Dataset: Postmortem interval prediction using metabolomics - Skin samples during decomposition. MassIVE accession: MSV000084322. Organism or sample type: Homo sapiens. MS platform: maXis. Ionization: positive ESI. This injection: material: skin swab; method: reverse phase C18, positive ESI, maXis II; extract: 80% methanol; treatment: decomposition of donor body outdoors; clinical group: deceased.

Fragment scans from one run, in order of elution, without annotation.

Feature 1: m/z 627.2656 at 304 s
125.094	53
182.110	58
245.063	59
287.072	70
313.254	55
337.075	86
337.108	58
338.108	61
381.136	100
389.035	57
454.180	54
525.195	59
610.282	61
625.306	86

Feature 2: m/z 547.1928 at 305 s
231.071	4
233.075	19
261.103	6
335.184	6
337.048	13
337.103	100
338.040	4
338.108	12
388.245	7
545.407	5

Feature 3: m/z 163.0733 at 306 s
105.031	27
163.072	100

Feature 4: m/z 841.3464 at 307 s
167.073	8
168.086	7
237.121	8
279.176	11
316.257	7
411.250	6
421.174	9
601.264	9
661.240	8
721.312	12
781.320	24
782.345	8
783.345	6
841.341	100

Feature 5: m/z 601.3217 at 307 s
221.152	11
227.124	12
285.086	13
365.133	81
366.128	21
410.209	16
411.228	15
413.229	18
415.222	11
536.235	13
583.304	32
598.331	100
599.301	18
599.349	27

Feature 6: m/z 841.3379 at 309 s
177.086	6
246.109	6
261.157	8
319.088	5
481.206	8
602.265	6
661.268	9
721.313	6
722.307	9
781.258	5
781.320	10
786.249	5
839.300	6
841.343	100

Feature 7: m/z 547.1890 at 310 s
185.063	5
233.077	5
234.076	6
241.075	4
261.110	11
306.695	4
337.104	100
338.113	20
339.091	5
339.121	5
433.219	5
528.172	4
545.271	9
545.335	9

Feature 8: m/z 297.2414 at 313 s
93.069	28
137.123	37
149.130	32
163.102	31
237.144	41
237.190	31
239.225	33
243.213	33
257.215	32
278.172	53
279.218	58
279.236	68
295.196	67
297.238	100

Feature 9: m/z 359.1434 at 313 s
106.038	8
121.005	11
121.026	13
135.038	8
163.073	100
177.095	8
179.007	9
179.071	72
180.040	7
180.064	12
223.089	11
257.124	8
275.104	9
357.219	16

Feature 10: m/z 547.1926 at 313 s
95.085	7
183.082	5
233.075	19
307.152	5
336.178	5
337.018	10
337.101	100
338.108	35
339.100	6
453.159	5
489.245	5
545.259	10
545.296	7
545.346	12

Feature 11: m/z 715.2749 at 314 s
137.049	5
137.059	4
145.026	5
177.003	5
177.052	100
178.057	15
247.057	8
295.125	5
327.155	14

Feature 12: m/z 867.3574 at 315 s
161.096	14
177.054	12
197.109	13
227.148	12
245.140	10
247.136	12
506.287	10
507.236	12
567.251	13
747.279	17
747.325	17
807.289	15
807.336	23
867.361	100
